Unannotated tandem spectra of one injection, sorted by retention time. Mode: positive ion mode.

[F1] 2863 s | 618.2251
{"data": {"618.2264": 1000,"594.0774": 44,"478.0771": 44,"444.1593": 55,"390.8603": 43,"369.0005": 46,"344.8754": 51,"332.9752": 43}}

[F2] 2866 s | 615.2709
{"data": {"598.3225": 1000,"597.6153": 256,"596.6810": 59,"342.0078": 100,"339.9811": 76,"328.2870": 174,"327.2581": 195,"241.2310": 70,"240.1794": 92,"239.1356": 253}}

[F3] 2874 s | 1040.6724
{"data": {"1023.9317": 353,"1022.7543": 738,"1010.8005": 159,"955.5737": 1000,"877.6532": 92,"860.6377": 310,"726.7585": 83,"626.9648": 103,"597.3524": 92,"536.7401": 154}}

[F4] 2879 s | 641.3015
{"data": {"633.4594": 162,"624.6223": 365,"623.5915": 1000,"622.9260": 157,"597.4953": 148,"585.5297": 496,"581.4980": 253,"517.6009": 460,"448.2985": 116,"345.4174": 119}}

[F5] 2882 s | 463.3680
{"data": {"445.3693": 859,"323.2738": 695,"305.2793": 850,"304.2452": 716,"291.2061": 771,"290.1976": 1000,"155.1104": 589,"142.1405": 625,"141.0710": 969,"99.0397": 661}}

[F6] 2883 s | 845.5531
{"data": {"827.8103": 57,"785.5659": 28,"758.3182": 30,"660.8723": 84,"585.5633": 1000,"559.4131": 28,"505.3986": 159,"503.5601": 47,"489.3659": 27,"269.2723": 34}}

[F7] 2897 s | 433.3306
{"data": {"415.4066": 347,"323.0016": 240,"320.9225": 323,"293.1750": 258,"289.1330": 1000,"275.1169": 882,"149.0041": 259,"141.0319": 621,"127.0628": 595,"85.0896": 331}}

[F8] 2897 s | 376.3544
{"data": {"376.3542": 1000,"302.1842": 516,"294.9508": 166,"293.1871": 316,"285.1359": 210,"251.1504": 167,"240.9788": 181,"190.8909": 165}}

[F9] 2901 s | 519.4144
{"data": {"502.4804": 111,"501.5919": 1000,"483.5211": 55,"463.3860": 207,"461.5069": 48,"457.5538": 75,"412.4595": 68,"405.4955": 47,"396.2256": 50,"263.2428": 57}}

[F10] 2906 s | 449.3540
{"data": {"431.5047": 425,"309.2420": 271,"308.1989": 252,"291.1744": 917,"290.1717": 1000,"289.1562": 351,"149.0363": 134,"142.1335": 475,"141.0273": 772,"99.1110": 215}}

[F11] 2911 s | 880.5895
{"data": {"814.6668": 43,"793.4788": 63,"773.8324": 43,"745.4004": 43,"599.2484": 54,"462.8631": 43,"355.1475": 49,"304.9998": 112,"286.9900": 1000,"184.0732": 460}}

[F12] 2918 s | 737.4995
{"data": {"639.4329": 137,"579.8580": 86,"511.5993": 86,"496.8981": 86,"362.2701": 101,"311.2910": 89,"267.8297": 86,"229.0214": 87,"185.0774": 211,"184.0730": 1000}}

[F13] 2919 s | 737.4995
{"data": {"719.7225": 439,"704.4825": 169,"679.4688": 149,"639.6688": 570,"636.2156": 140,"596.6569": 1000,"595.6666": 153,"311.3238": 150,"185.1668": 157,"184.0115": 211}}

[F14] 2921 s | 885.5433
{"data": {"867.6759": 24,"643.6063": 70,"626.3628": 23,"625.6006": 640,"603.6040": 458,"282.9796": 1000,"265.0779": 26}}

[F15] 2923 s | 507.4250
{"data": {"490.5367": 29,"489.4488": 134,"462.3864": 1000,"327.3717": 28}}

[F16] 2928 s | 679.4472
{"data": {"623.3860": 150,"605.3744": 67,"567.3230": 699,"551.3287": 85,"511.2603": 1000,"495.2651": 285,"493.2500": 69,"455.1975": 88,"439.2026": 222,"184.0731": 415}}

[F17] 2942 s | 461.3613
{"data": {"321.2228": 213,"307.2000": 311,"303.1419": 825,"289.1351": 1000,"155.0956": 601,"148.9712": 80,"141.0660": 623,"113.0646": 83,"99.0371": 346,"85.0481": 281}}

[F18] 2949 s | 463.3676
{"data": {"445.4187": 1000,"305.1234": 875,"304.2535": 759,"291.2161": 995,"290.1489": 808,"289.1905": 599,"156.0727": 613,"155.0561": 828,"142.0497": 790,"141.0308": 750}}

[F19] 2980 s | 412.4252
{"data": {"395.4420": 268,"394.4038": 1000,"376.3872": 23,"352.2702": 48,"301.2109": 325,"216.9819": 28}}

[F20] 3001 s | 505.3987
{"data": {"497.0414": 132,"488.5005": 173,"487.5551": 1000,"459.6904": 81,"447.5193": 61,"445.3179": 112,"441.4915": 63,"403.4931": 64,"392.9724": 64,"350.2694": 50}}

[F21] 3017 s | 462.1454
{"data": {"430.0882": 293,"360.0289": 758,"359.0290": 214,"342.0177": 1000,"341.0179": 284,"225.0436": 79,"196.1817": 55,"184.8315": 54,"149.0446": 183,"149.0220": 59}}

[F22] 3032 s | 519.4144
{"data": {"503.4023": 66,"502.6509": 149,"501.4887": 1000,"483.5099": 62,"459.4629": 116,"445.4747": 63,"443.4798": 63,"431.4843": 55,"403.4959": 52,"384.3503": 64}}

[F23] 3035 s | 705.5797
{"data": {"186.0774": 108,"185.0767": 277,"184.0731": 1000,"124.9995": 23}}

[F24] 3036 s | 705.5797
{"data": {"687.6361": 113,"686.6610": 38,"185.9721": 94,"184.9709": 259,"183.9882": 1000}}

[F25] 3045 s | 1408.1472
{"data": {"888.6498": 151,"887.6746": 812,"886.6964": 644,"718.6581": 47,"717.6451": 41,"705.5974": 161,"704.6236": 1000,"703.6744": 967,"686.6449": 29,"685.6345": 30}}

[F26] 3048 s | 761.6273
{"data": {"606.6605": 25,"577.5179": 445,"265.2516": 24,"186.0775": 58,"185.0768": 167,"184.0732": 1000,"124.9992": 28,"95.0850": 46}}

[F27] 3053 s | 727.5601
{"data": {"727.5618": 182,"668.4890": 1000,"667.4853": 187,"544.4966": 891,"543.4941": 320,"542.4905": 119,"522.5151": 21,"146.9817": 104}}

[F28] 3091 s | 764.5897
{"data": {"666.4597": 68,"623.5032": 289,"579.5292": 28,"339.2892": 147,"337.2735": 79,"265.2518": 29,"184.0731": 1000,"119.0856": 35,"95.0852": 37,"93.0695": 29}}

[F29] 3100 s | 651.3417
{"data": {"634.2197": 1000,"632.6412": 58,"341.4137": 31,"321.9664": 355,"295.2499": 686,"277.2143": 79}}

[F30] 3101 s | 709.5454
{"data": {"187.0811": 28,"186.0774": 253,"185.0766": 361,"184.0730": 1000,"124.9995": 65}}

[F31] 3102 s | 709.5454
{"data": {"187.0851": 27,"186.0333": 246,"185.0405": 365,"184.0376": 1000}}

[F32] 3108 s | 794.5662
{"data": {"776.7247": 25,"735.6757": 215,"734.6448": 67,"653.6169": 169,"611.5837": 30,"184.0002": 1000}}

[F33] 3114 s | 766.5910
{"data": {"707.4600": 357,"625.5090": 316,"624.5029": 44,"583.4688": 527,"561.4865": 178,"341.2985": 39,"340.2929": 71,"339.2873": 51,"184.0730": 1000,"146.9816": 346}}

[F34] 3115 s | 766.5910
{"data": {"708.5997": 376,"707.5485": 1000,"668.5552": 23,"625.5699": 614,"624.6074": 60,"623.5940": 46,"583.6457": 150,"184.0460": 99}}

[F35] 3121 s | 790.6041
{"data": {"790.5931": 45,"772.5403": 38,"732.5588": 1000,"731.5812": 133,"692.4980": 115,"649.5312": 193,"605.5886": 930,"604.5836": 90,"603.5790": 71,"183.9630": 157}}

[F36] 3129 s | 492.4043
{"data": {"447.3635": 1000,"264.2960": 94,"236.2911": 43}}

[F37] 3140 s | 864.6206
{"data": {"806.5889": 603,"782.5076": 42,"733.5678": 47,"702.3511": 117,"701.3429": 24,"679.6902": 224,"653.6890": 142,"540.5742": 1000,"522.5912": 90,"397.2097": 24}}

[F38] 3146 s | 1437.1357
{"data": {"916.6654": 29,"915.6094": 943,"888.7794": 23,"746.5948": 102,"733.6670": 28,"732.5640": 1000,"719.6609": 33,"705.5831": 656}}

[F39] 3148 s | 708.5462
{"data": {"186.0775": 176,"185.0768": 302,"184.0731": 1000,"124.9997": 56}}

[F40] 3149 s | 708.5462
{"data": {"690.6882": 40,"187.0051": 21,"185.9867": 208,"185.0077": 357,"184.0178": 1000}}

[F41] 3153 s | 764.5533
{"data": {"706.5978": 77,"623.5299": 295,"579.6380": 55,"524.3387": 120,"480.4623": 23,"183.9679": 1000}}

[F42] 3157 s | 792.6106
{"data": {"774.6065": 32,"734.6619": 1000,"733.6127": 388,"694.6145": 58,"651.6487": 62,"609.6039": 33,"607.6344": 92,"593.7984": 23,"184.0320": 165}}

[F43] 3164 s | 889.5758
{"data": {"889.5719": 20,"629.5375": 39,"607.5563": 234,"606.5517": 68,"605.5522": 42,"285.0229": 195,"284.0220": 292,"283.0185": 1000,"265.0080": 26,"184.0735": 25}}

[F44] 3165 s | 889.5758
{"data": {"871.3784": 103,"629.6181": 712,"628.7280": 195,"627.6883": 110,"607.6509": 491,"606.7147": 166,"605.6492": 103,"284.9660": 269,"284.0002": 439,"282.9977": 1000}}

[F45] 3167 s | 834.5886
{"data": {"747.5639": 51,"649.5693": 178,"355.0604": 29,"207.9120": 30,"186.0610": 64,"184.9581": 179,"183.9831": 1000}}

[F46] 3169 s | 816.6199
{"data": {"799.7523": 124,"798.8790": 107,"758.5984": 222,"757.5907": 163,"718.5180": 75,"631.6179": 1000,"630.6896": 227,"629.7073": 134,"605.6725": 332,"183.9691": 231}}

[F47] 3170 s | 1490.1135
{"data": {"1431.0417": 59,"941.6646": 71,"915.6024": 55,"772.5752": 149,"758.6031": 1000,"746.5737": 141,"732.5872": 946}}

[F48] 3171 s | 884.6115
{"data": {"867.0254": 1000,"824.6369": 495,"797.4168": 416,"766.7861": 366,"685.7484": 349,"603.4872": 364,"602.2763": 438,"524.4866": 320,"504.4629": 448,"184.0824": 615}}

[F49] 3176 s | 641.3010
{"data": {"624.2023": 1000,"622.2871": 43,"340.0060": 269,"267.2339": 575,"249.2924": 49}}

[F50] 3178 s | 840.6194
{"data": {"822.7158": 60,"782.5935": 350,"781.5706": 51,"755.7158": 65,"699.6959": 115,"657.4873": 35,"655.6111": 1000,"654.8127": 148,"653.6915": 55,"629.5009": 63}}

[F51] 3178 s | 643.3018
{"data": {"626.3573": 1000,"625.7113": 272,"624.5807": 86,"359.3936": 57,"342.0533": 177,"341.1887": 91,"340.1182": 51,"269.2698": 154,"268.2541": 108,"267.3157": 353}}

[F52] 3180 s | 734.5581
{"data": {"350.2242": 40,"185.9885": 102,"185.0055": 281,"184.0111": 1000}}

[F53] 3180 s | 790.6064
{"data": {"732.5952": 1000,"731.7236": 47,"692.6044": 66,"649.5473": 152,"605.6038": 616,"604.8689": 37,"591.6154": 112,"524.3159": 26,"183.9693": 288}}

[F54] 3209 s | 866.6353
{"data": {"848.7596": 104,"808.7175": 1000,"807.5826": 402,"806.5263": 179,"781.7101": 314,"684.5237": 48,"683.5245": 260,"681.7712": 290,"680.7510": 48,"655.6394": 157}}

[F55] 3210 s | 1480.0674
{"data": {"1311.8573": 63,"928.8776": 58,"782.9238": 58,"654.6273": 61,"548.4909": 51,"323.3633": 54,"228.8573": 56,"185.0765": 153,"184.0728": 1000,"125.0002": 86}}

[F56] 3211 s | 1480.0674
{"data": {"943.8528": 98,"905.7985": 120,"761.7638": 419,"760.6979": 528,"759.6339": 1000,"758.8684": 333,"723.6620": 370,"722.6956": 653,"721.7603": 759,"720.6512": 395}}

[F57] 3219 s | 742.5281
{"data": {"683.4609": 72,"601.5097": 383,"600.5074": 43,"559.4689": 223,"537.4869": 183,"315.2797": 86,"314.2770": 185,"313.2734": 127,"184.0731": 1000,"146.9816": 338}}

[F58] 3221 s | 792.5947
{"data": {"792.5868": 47,"733.5897": 24,"694.4774": 23,"651.5917": 801,"650.5753": 150,"649.5466": 63,"607.6067": 1000,"606.6529": 190,"605.6227": 130,"183.9957": 801}}

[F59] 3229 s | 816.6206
{"data": {"799.7496": 38,"758.7150": 144,"757.6235": 157,"718.6038": 86,"675.6215": 195,"631.7016": 1000,"630.7139": 41,"629.6698": 40,"605.6544": 330,"184.0446": 56}}

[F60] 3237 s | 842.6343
{"data": {"824.8947": 72,"784.7252": 223,"783.6767": 176,"782.7355": 31,"741.6573": 32,"657.6357": 1000,"656.6984": 145,"655.7340": 135,"464.4418": 36,"184.0412": 189}}

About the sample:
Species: Homo sapiens
Acquired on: LTQ Orbitrap Velos
Material: Calu-3 2B4 cells
Method: lipidomics, positive mode
Treatment: mock infection
Time: 0 hours
Dataset: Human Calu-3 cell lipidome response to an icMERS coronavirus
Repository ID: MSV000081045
